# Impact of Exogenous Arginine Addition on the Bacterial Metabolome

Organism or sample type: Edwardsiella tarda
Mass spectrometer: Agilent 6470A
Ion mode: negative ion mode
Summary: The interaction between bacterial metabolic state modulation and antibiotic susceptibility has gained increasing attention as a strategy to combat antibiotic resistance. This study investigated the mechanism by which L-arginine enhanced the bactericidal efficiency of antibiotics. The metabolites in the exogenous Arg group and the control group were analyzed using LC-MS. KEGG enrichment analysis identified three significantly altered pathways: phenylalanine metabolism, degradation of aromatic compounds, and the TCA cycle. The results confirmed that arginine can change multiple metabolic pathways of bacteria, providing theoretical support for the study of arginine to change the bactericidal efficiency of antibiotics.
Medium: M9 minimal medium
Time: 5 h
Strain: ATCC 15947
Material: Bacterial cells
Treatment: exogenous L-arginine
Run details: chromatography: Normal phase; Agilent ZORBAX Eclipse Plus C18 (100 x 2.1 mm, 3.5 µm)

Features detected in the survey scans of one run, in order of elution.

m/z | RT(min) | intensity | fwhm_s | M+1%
130.937 | 11.33 | 5.3e5 | 14 | -
248.968 | 11.35 | 4.4e5 | 11 | -
362.941 | 11.36 | 4.0e6 | 17 | -
650.869 | 11.36 | 2.9e6 | 9 | -
112.963 | 11.36 | 1.1e6 | 5 | -
115.897 | 11.36 | 9.6e5 | 5 | -
786.844 | 11.36 | 9.4e5 | 8 | -
498.915 | 11.36 | 8.2e5 | 16 | -
295.954 | 11.36 | 5.3e5 | 20 | -
854.833 | 11.36 | 5.2e5 | 8 | -
718.856 | 11.37 | 1.8e6 | 9 | 14
296.950 | 11.37 | 6.1e5 | 16 | -
112.989 | 11.38 | 1.1e6 | 13 | -
624.869 | 11.38 | 4.4e5 | 8 | -
294.953 | 11.39 | 3.3e6 | 21 | -
144.998 | 11.39 | 1.1e6 | 37 | -
363.942 | 11.39 | 7.4e5 | 15 | -
622.316 | 11.39 | 7.0e5 | 9 | 38
504.864 | 11.40 | 1.0e6 | 17 | -
284.877 | 11.40 | 8.4e5 | 51 | 22
572.851 | 11.40 | 6.8e5 | 24 | -
488.894 | 11.40 | 6.3e5 | 12 | -
364.937 | 11.40 | 6.3e5 | 14 | -
848.815 | 11.40 | 5.7e5 | 8 | -
556.881 | 11.40 | 5.5e5 | 10 | -
492.898 | 11.41 | 1.2e6 | 22 | -
115.943 | 11.41 | 1.0e6 | 10 | -
780.827 | 11.41 | 9.6e5 | 12 | -
560.886 | 11.41 | 8.1e5 | 14 | 24
532.850 | 11.41 | 5.7e5 | 16 | -
628.874 | 11.41 | 5.6e5 | 10 | -
712.839 | 11.42 | 1.8e6 | 15 | 17
464.863 | 11.42 | 1.2e6 | 22 | -
227.966 | 11.42 | 5.2e5 | 34 | -
420.907 | 11.43 | 7.5e5 | 16 | -
352.920 | 11.45 | 7.8e5 | 25 | -
382.911 | 11.45 | 4.7e5 | 22 | -
379.921 | 11.47 | 1.5e6 | 22 | 41
618.852 | 11.47 | 4.7e5 | 15 | -
644.851 | 11.49 | 3.5e6 | 17 | 12
424.911 | 11.49 | 1.9e6 | 31 | 23
404.057 | 11.49 | 7.4e5 | 23 | -
842.798 | 11.49 | 7.2e5 | 16 | -
228.963 | 11.49 | 6.7e5 | 34 | -
592.866 | 11.49 | 5.9e5 | 31 | -
634.822 | 11.49 | 5.7e5 | 22 | -
328.903 | 11.49 | 5.4e5 | 87 | -
115.924 | 11.50 | 1.4e6 | 37 | -
130.917 | 11.50 | 7.1e5 | 32 | -
161.947 | 11.53 | 3.4e6 | 22 | -
403.555 | 11.53 | 2.5e6 | 25 | 11
174.946 | 11.53 | 1.1e6 | 11 | -
622.857 | 11.53 | 7.8e5 | 24 | -
130.972 | 11.53 | 7.4e5 | 8 | -
130.948 | 11.53 | 7.0e5 | 19 | -
324.134 | 11.53 | 6.8e5 | 11 | -
508.275 | 11.53 | 6.4e5 | 33 | -
130.937 | 11.53 | 5.1e5 | 5 | -
229.935 | 11.53 | 4.9e5 | 23 | -
431.337 | 11.54 | 2.1e6 | 4 | 25
174.947 | 11.54 | 1.5e6 | 15 | -
284.932 | 11.54 | 7.4e5 | 29 | -
291.906 | 11.54 | 7.1e5 | 20 | -
131.951 | 11.54 | 6.9e5 | 3 | -
706.822 | 11.55 | 2.8e6 | 22 | 15
356.923 | 11.55 | 2.2e6 | 31 | -
774.810 | 11.55 | 1.5e6 | 14 | 17
554.869 | 11.55 | 1.2e6 | 25 | -
482.877 | 11.55 | 9.3e5 | 29 | -
550.864 | 11.55 | 6.2e5 | 22 | -
314.923 | 11.55 | 6.0e5 | 35 | -
312.935 | 11.55 | 5.8e5 | 35 | -
458.863 | 11.55 | 5.7e5 | 30 | -
310.940 | 11.55 | 5.7e5 | 22 | -
511.303 | 11.56 | 7.3e5 | 10 | -
639.838 | 11.56 | 6.7e5 | 24 | -
512.868 | 11.56 | 5.6e5 | 21 | -
690.845 | 11.56 | 4.9e5 | 17 | -
304.924 | 11.57 | 7.4e5 | 10 | -
115.927 | 11.57 | 4.8e5 | 4 | -
680.822 | 11.58 | 5.4e5 | 23 | -
904.769 | 11.58 | 4.6e5 | 11 | -
414.890 | 11.59 | 1.3e6 | 31 | -
444.881 | 11.59 | 8.8e5 | 25 | -
174.970 | 11.59 | 7.3e5 | 15 | -
594.820 | 11.59 | 5.0e5 | 22 | -
290.934 | 11.60 | 1.2e6 | 31 | -
376.894 | 11.60 | 8.7e5 | 29 | -
174.940 | 11.60 | 5.3e5 | 8 | -
700.805 | 11.62 | 2.0e6 | 22 | 14
373.904 | 11.62 | 1.5e6 | 29 | -
289.937 | 11.62 | 1.1e6 | 31 | -
592.364 | 11.62 | 9.2e5 | 29 | 54
836.781 | 11.62 | 8.9e5 | 16 | -
612.835 | 11.62 | 7.7e5 | 28 | -
574.839 | 11.62 | 5.3e5 | 22 | -
528.291 | 11.62 | 5.1e5 | 35 | 60
565.209 | 11.62 | 4.8e5 | 29 | -
521.283 | 11.62 | 4.4e5 | 28 | -
486.881 | 11.63 | 1.2e6 | 26 | -
